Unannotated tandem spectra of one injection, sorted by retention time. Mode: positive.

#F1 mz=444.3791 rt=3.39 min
50-100%: 59.0627 444.3791
0-10%: 165.0892 250.1767 310.2085 315.1727 339.0023 339.9527 383.9962 384.2488 399.2404 409.2794 427.2978 427.3148

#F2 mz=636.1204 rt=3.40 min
50-100%: 525.0162 541.0467 601.0837 636.1215
10-50%: 197.0767 384.9497 388.9792 446.9694 462.9988 464.9773
0-10%: 135.0619 147.0438 259.0941 402.9618 450.9947 481.0094 482.9768 523.0356 526.9938 543.0237 587.0299 619.0925

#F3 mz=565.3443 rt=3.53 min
50-100%: 195.0361 356.0715 530.1770
10-50%: 355.0702 371.0544 548.1870 565.3446
0-10%: 73.0479 116.9686 266.9987 267.9998 329.0057 532.1551

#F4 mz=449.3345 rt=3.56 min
50-100%: 59.0627 449.3375
10-50%: 388.9417
0-10%: 195.0305 199.1696 210.9568 212.9715 258.9462 279.0924 280.9665 283.1649 326.8980 326.9427 388.0279 388.8804 389.2437 431.8867

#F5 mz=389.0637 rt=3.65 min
50-100%: 195.0358
10-50%: 116.9678 371.0537
0-10%: 129.0547 134.9780 152.9888 329.0065 372.3188 389.0642

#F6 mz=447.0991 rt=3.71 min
50-100%: 195.0373 253.0896 429.0916
10-50%: 59.0640 254.9848 280.9071 280.9672 282.9567 296.9077 296.9915 298.9795 341.0183 364.9727 371.0492 386.9311 389.0621 447.0936
0-10%: 116.9623 116.9722 223.0642 238.9718 342.9673

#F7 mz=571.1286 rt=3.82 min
50-100%: 326.9641 415.0414 477.0504
10-50%: 135.0613 344.8794 371.2278 386.8915 388.9768 390.9745 401.9891 402.8409 404.9703 422.9085 446.8229 464.9268 464.9612 465.0445 481.0802 493.0792 528.9355 553.1305 571.1324

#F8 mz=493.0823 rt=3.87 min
50-100%: 326.9655 433.0325 475.2958 476.2922 477.0533
10-50%: 135.0614 217.0179 238.9969 251.0495 307.1108 328.9119 363.1738 364.1783 372.9082 373.0177 391.0167 419.2359 420.2293 432.9575 432.9800 433.0465 476.3095

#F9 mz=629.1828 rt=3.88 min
50-100%: 629.1879
10-50%: 59.0625 223.0635 355.0718 356.0701 371.1003 372.1012 446.1237
0-10%: 224.0640 267.0019 268.0057 281.0564 282.0518 341.0180 342.0104 402.9569 430.0900 445.1078 462.9222 584.9735 594.1651 612.1619

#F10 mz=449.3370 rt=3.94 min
50-100%: 59.0623 449.3366
10-50%: 284.9624 345.0183 389.2496
0-10%: 194.9669 195.0396 196.9706 238.9487 238.9612 253.0924 280.9545 282.0390 282.9368 282.9933 300.9638 344.8741 344.9606 404.9770

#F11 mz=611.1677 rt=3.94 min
50-100%: 355.0697 371.1003
10-50%: 223.0652 267.0021 281.0502 341.0179 356.0668 429.0906 445.1289
0-10%: 221.0819 222.0842 241.0783 371.1278 401.9904 444.8183 445.0952 446.8178 504.9243 522.9364 593.1712 594.1602 611.1615

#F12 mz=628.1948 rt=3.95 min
50-100%: 355.0704 371.1014
10-50%: 223.0636 266.9994 281.0515 297.0828 341.0185 429.0887 445.1203 593.1574 628.1936
0-10%: 73.0484 149.0446 207.0319 225.0429 241.0743 268.9791 285.0094 299.0616 359.0292 389.1111 611.1675

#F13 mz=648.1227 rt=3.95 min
50-100%: 475.0044 537.0200 553.0532 648.1205
10-50%: 135.0619 462.9989 613.0899
0-10%: 73.0481 197.0773 223.0645 267.0002 281.0558 285.0138 299.0615 355.0711 359.0452 400.9860 458.9734 481.8982 493.0105 525.0137 631.0933

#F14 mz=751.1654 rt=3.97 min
50-100%: 751.1691
10-50%: 59.0629 644.8828
0-10%: 341.0152 355.0603 476.0082 540.8441 585.2819 602.9146 608.9159 626.9179 628.9408 628.9929 638.0806 659.0900 674.0725 690.8980 691.0353 691.0705 691.1633 716.0969 734.2593

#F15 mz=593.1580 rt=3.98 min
50-100%: 355.0703
10-50%: 267.0011 281.0513 593.1654
0-10%: 73.0473 195.0383 221.0859 285.0108 299.0638 371.1001 400.9901 415.0389 486.8770 577.1237

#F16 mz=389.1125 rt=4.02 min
50-100%: 195.0364
10-50%: 116.9688 371.0563
0-10%: 129.0551 134.9784 152.9884 372.3193

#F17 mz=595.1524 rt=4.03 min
50-100%: 355.0699 356.0711 357.0679 595.1439
10-50%: 221.0767 266.9901 281.0518 401.1923 402.9802 432.9583 507.0816 532.9371 576.1166
0-10%: 267.9895 282.0547 576.9689 578.1323

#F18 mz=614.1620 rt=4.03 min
50-100%: 355.0653 357.0619 358.0710 415.0322 431.0671 563.0726 579.1052
10-50%: 221.0901 223.0596 281.0484 283.0372 341.0194 374.1172 400.9868 475.0062 489.0671 505.0592 505.0838 552.0396 579.0771 597.0966 597.1251

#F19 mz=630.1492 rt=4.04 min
50-100%: 355.0703 357.0687 371.1016 373.1001
10-50%: 223.0637 225.0612 266.9994 268.9967 281.0511 283.0488 299.0772 341.0190 343.0157 356.0710 372.1024 431.0875 445.1188 447.1187 595.1553 613.1646
0-10%: 224.0648 446.1206

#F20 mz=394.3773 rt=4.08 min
50-100%: 59.0629
10-50%: 195.1220 377.3261 394.3781
0-10%: 89.0615 133.0867 148.8869 149.0243 150.0260 151.0267 229.9355 232.9826 250.9913 290.0005 293.0053 311.0160 377.2495

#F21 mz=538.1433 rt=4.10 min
50-100%: 223.0638 281.0519
10-50%: 207.0323 225.0431 297.0834 299.0622 521.1192 538.1450
0-10%: 209.0104 265.0203 415.0366 503.1085

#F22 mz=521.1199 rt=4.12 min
50-100%: 195.0415 223.0603 281.0489 398.8951 521.1251
10-50%: 207.0324 310.9405 312.8997 340.9294 356.8826 372.9565 374.9133 376.8478 386.8475 398.9320 400.9387 416.8913 416.9792 417.0267 430.0939 432.9304 486.1585

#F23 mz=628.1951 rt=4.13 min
50-100%: 355.0711 371.1020 628.1946
10-50%: 223.0638 266.9988 281.0522 341.0178 429.0875 445.1205
0-10%: 73.0481 207.0325 225.0421 241.0725 285.0095 297.0846 299.0631 359.0294 389.1125 593.1577 611.1704

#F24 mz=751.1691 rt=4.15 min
50-100%: 751.1642
10-50%: 59.0623 647.0174
0-10%: 371.0960 401.9963 477.0174 496.8214 504.9007 506.7894 518.8107 537.9828 567.8456 584.9698 586.8778 596.8813 628.8297 628.9974 638.0978 638.1299 688.8688 688.9281 716.0859

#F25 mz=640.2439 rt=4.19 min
50-100%: 355.0708 640.2446
10-50%: 161.0954 281.0506 341.0172 373.0830 429.0896 445.1193 463.1292 605.1955
0-10%: 133.0647 223.0626 267.0003 297.0821 299.0635 359.0251 371.0993 431.0884 579.9376 587.2011 589.1738 623.2129

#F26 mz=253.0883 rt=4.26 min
50-100%: 116.9679 195.0354
10-50%: 59.0628 253.0878
0-10%: 88.9367 114.9537 134.9785 152.9889

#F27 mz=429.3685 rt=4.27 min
50-100%: 59.0627 429.3655
10-50%: 59.0787 306.9428 322.9738 341.0190 343.9639 368.9849 369.0893 370.9666 371.0563 412.2287
0-10%: 268.2711 329.0014

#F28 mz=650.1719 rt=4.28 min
50-100%: 135.0610 477.0499 539.0652 615.0850 650.1660
10-50%: 197.0780 326.9645 388.9803 465.0395 476.9975 477.0097 538.9977 539.0255 555.0420 555.0836 555.1089 633.0921
0-10%: 406.9853 429.0742 441.8556 477.0880 633.0673

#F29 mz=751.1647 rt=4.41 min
50-100%: 751.1688
10-50%: 59.0627 690.8682
0-10%: 452.9793 476.0066 492.0539 496.9516 538.8552 544.8228 564.9449 567.0569 584.9302 586.8706 595.8073 626.9072 628.8717 628.9796 629.0026 638.0959 647.0151 688.9328 706.9957

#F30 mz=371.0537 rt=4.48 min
50-100%: 59.0616 195.0339 371.0551
10-50%: 116.9660 134.9795 204.9746 266.9964 281.0527 310.9922 329.0152 354.3603 355.0714
0-10%: 130.9649 232.9792 264.9301 267.0069 268.9429 292.9901 293.0191 311.0113 328.9937 353.0332

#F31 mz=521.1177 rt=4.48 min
50-100%: 223.0644 281.0504
10-50%: 195.0360 207.0296 297.0904 299.0636 503.1186 521.1113
0-10%: 191.0117 209.0090 225.0478 265.0388 330.9174 336.8557 354.9012 400.9353 400.9635 416.9620 438.9157 452.9975 460.9129 488.1435

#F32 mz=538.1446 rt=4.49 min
50-100%: 223.0633 281.0508
10-50%: 207.0316 225.0424 297.0827 299.0612 521.1178 538.1423
0-10%: 209.0105 415.0360 503.1083

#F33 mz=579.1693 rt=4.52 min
50-100%: 59.0642 361.3246 414.9333 518.9575 519.0251
10-50%: 180.9774 195.0343 282.0495 348.9672 356.0680 360.3159 398.1312 450.9751 454.9505 459.0022 496.9243 519.2518 519.3054 519.3325 579.1616
0-10%: 412.8360 414.9894

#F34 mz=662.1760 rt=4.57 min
50-100%: 400.9838 489.0551
10-50%: 477.0568 662.1743
0-10%: 73.0480 135.0625 147.0644 326.9688 343.0663 384.9489 388.9701 418.9984 462.9454 462.9993 539.0692 551.0732 555.0992 567.1019 645.1475

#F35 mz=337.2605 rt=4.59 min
50-100%: 216.9482 279.0938
10-50%: 59.0618 143.1170 201.0412 217.0436 234.9584 274.9729 277.0202 319.3010
0-10%: 98.9764 128.9562 158.9943 174.9230 195.0344 217.0126 235.8832 256.9584 256.9747 295.0250 320.3044 337.2578

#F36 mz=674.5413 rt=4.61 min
50-100%: 506.2711 549.0311 570.3280
10-50%: 221.1022 256.9663 281.0573 336.9767 338.3394 383.2373 412.9856 415.0324 431.0951 467.3670 501.0591 567.1352 570.3072 594.2885 614.3076 614.3652 639.1471 639.4758 657.3619

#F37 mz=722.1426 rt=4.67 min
50-100%: 549.0224
10-50%: 460.9521 611.0393 627.0674 722.1408
0-10%: 135.0623 147.0649 522.9675 537.0208 615.0609 687.1006 705.1132

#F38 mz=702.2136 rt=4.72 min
50-100%: 355.0696 702.2146
10-50%: 223.0635 281.0504 341.0176 371.1004 429.0887 445.1201 667.1743
0-10%: 161.0953 207.0331 266.9993 285.0117 297.0824 299.0625 315.0934 359.0266 415.0385 417.0355 503.1111 519.1388 685.1920

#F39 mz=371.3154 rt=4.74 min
50-100%: 59.0620 195.0352
10-50%: 116.9660 129.0546 130.9671 232.9823 288.9543 293.0032 310.9890 329.0074 353.2724 355.0628
0-10%: 111.0431 184.8549 250.9849 266.9985 268.2665 268.9569 311.0057 311.0242 353.0539 354.2156

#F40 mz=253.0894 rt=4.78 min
50-100%: 116.9678 195.0358
10-50%: 59.0623 253.0886
0-10%: 88.9388 114.9526 134.9781 152.9889

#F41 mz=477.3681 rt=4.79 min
50-100%: 59.0622 477.3702
10-50%: 435.1540
0-10%: 59.0885 135.0591 135.0673 222.0867 315.1714 363.0970 370.9717 456.9953 458.7998

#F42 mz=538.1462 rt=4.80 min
50-100%: 223.0647 281.0513 521.1183
10-50%: 207.0317 225.0401 297.0856 299.0621 400.9958 415.0334 503.1019 538.1458
0-10%: 147.0636 149.0444 265.0170 326.9628 341.0078 341.0252 400.9720 431.0635 489.0619

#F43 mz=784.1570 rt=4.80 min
50-100%: 611.0374
10-50%: 135.0615 460.9504 522.9729 599.0396 673.0532 677.0685 689.0705 724.1268 784.1620
0-10%: 100.1120 197.0775 209.0827 353.0367 481.0755 585.0116 599.0021 617.8510 661.0586 689.0863 749.1166 767.1282

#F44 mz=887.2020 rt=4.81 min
50-100%: 887.2122
0-10%: 59.0619 59.0663

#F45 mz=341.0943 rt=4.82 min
50-100%: 324.9859 341.0934
10-50%: 73.0492 265.0669 280.9805
0-10%: 59.0611 98.9782 152.0625 160.9889 165.0721 167.0851 174.9796 182.0656 218.9681 228.0935 229.0425 238.9234 240.9148 251.0498 259.0645 281.0519 296.9688

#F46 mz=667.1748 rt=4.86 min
50-100%: 341.0175 429.0892
10-50%: 281.0485 355.0691 667.1828
0-10%: 73.0497 147.0652 207.0368 221.0806 225.0395 267.0010 324.9888 359.0286 404.9716 405.9888 445.1176 474.9998 562.9396 605.0031 605.0169

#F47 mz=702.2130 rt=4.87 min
50-100%: 355.0689 371.1004 429.0879 445.1194
10-50%: 223.0636 266.9991 281.0511 297.0827 341.0173 359.0280 519.1383 667.1754 702.2111
0-10%: 149.0450 207.0319 285.0097 299.0615 315.0930 463.1299 503.1078 651.1426 685.1854

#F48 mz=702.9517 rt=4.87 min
50-100%: 355.0705 356.0717 371.1013 372.1024 429.0887 430.0901 445.1203 446.1214
10-50%: 223.0639 224.0635 266.9990 268.0011 281.0514 282.0525 297.0823 298.0834 341.0188 342.0186 668.1772
0-10%: 207.0318 285.0107 359.0291

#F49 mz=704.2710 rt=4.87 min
50-100%: 355.0714 356.0723 357.0699 371.1028 372.1038 373.1016 431.0890 447.1202
10-50%: 223.0650 266.9997 281.0523 283.0500 297.0840 299.0797 341.0192 342.0196 343.0175 429.0899 430.0914 445.1214 446.1229 669.1774

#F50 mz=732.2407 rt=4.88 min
50-100%: 732.2427
0-10%: 177.1327 281.0461 357.0775 371.0868 400.9814 609.8989

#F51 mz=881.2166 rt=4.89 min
50-100%: 195.0355 881.2229
0-10%: 116.9705 134.9759 196.0390 196.0581 652.7849 654.8671 694.8920

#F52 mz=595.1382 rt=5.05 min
50-100%: 281.0507 297.0840 355.0700 401.1987 595.1459
10-50%: 223.0606 299.0663 356.0784 371.1006 414.8743 414.9404 414.9577 445.0195 474.9449 474.9737 484.0950 488.0764 490.8303 514.9562 534.8840 534.9661 560.1721

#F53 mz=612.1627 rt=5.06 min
50-100%: 281.0518 355.0715 612.1635
10-50%: 223.0641 267.0004 297.0835 299.0629 371.1024 595.1376
0-10%: 207.0323 225.0441 265.0200 285.0121 373.0828

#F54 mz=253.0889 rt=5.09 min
50-100%: 116.9682 195.0357
10-50%: 59.0628 253.0895
0-10%: 88.9368 114.9510 134.9779 152.9900

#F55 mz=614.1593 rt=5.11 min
50-100%: 281.0507 357.0681 614.1610
10-50%: 223.0586 282.0533 283.0489 297.0860 298.0897 299.0624 301.0689 355.0701 356.0670 371.0938 373.1004 375.0758 489.0518 507.0913 579.3772 597.1309 597.1757
0-10%: 224.0621 372.0935

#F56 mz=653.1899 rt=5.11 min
50-100%: 653.1848
10-50%: 59.0633
0-10%: 119.0810 195.0325 432.9551 442.9020 442.9837 484.8568 486.7901 486.9116 505.0257 530.8944 531.0017 532.9248 548.9648 564.9986

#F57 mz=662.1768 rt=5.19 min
50-100%: 400.9840 477.0532 489.0563 555.0967 662.1742
10-50%: 135.0620 197.0772 326.9689 403.0383 463.0027 465.0501 481.0791 539.0688 551.0731 567.1110
0-10%: 384.9593 387.0029 388.9798 551.0107 627.0923 627.1507 645.1537

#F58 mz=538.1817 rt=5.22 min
50-100%: 355.0718 429.0891 538.1833
10-50%: 207.0325 221.0864 223.0663 266.9965 281.0474 281.0640 341.0166 357.0893 431.1086
0-10%: 209.0426 223.0791 225.0460 299.0534 331.8861 371.1077 389.9817 415.0629 431.0832 505.1252

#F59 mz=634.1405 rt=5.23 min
50-100%: 539.0699
10-50%: 135.0627 197.0767 388.9815 634.1403
0-10%: 326.9662 479.0255 509.8927 571.8662 601.0228 617.0701

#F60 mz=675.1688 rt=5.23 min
50-100%: 59.0625 552.8168 568.0542 568.8500 658.0928 675.1747
10-50%: 209.0402 341.0240 401.9916 417.0420 433.0663 444.8076 463.0220 489.0508 510.8588 532.9333 550.8773 554.8994 571.0720 580.1054 613.0021 658.1091

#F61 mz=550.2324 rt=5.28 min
50-100%: 161.0953 550.2320
10-50%: 147.0798 281.0508 297.0816 355.0668 369.1213 387.1327 443.1555 533.1932
0-10%: 133.0641 163.1127 266.9965 267.0222 267.0395 283.0587 285.0082 299.0600 299.0766 355.1049 371.1036 373.1181

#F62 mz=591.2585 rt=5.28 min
50-100%: 591.2637
10-50%: 59.0628 427.0104 445.0264 448.9922 470.9545 530.9875 533.3450
0-10%: 195.0321 314.9966 362.9639 378.9356 402.9258 404.9567 421.0258 442.9788 471.1781 486.9781 530.9151 531.2029 547.0283 547.1570

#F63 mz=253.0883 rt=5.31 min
50-100%: 116.9683 195.0366
10-50%: 59.0630 253.0900
0-10%: 88.9382 114.9521 134.9790 152.9884

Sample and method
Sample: method: positive ion mode; run type: standard; material: lipid standards
Data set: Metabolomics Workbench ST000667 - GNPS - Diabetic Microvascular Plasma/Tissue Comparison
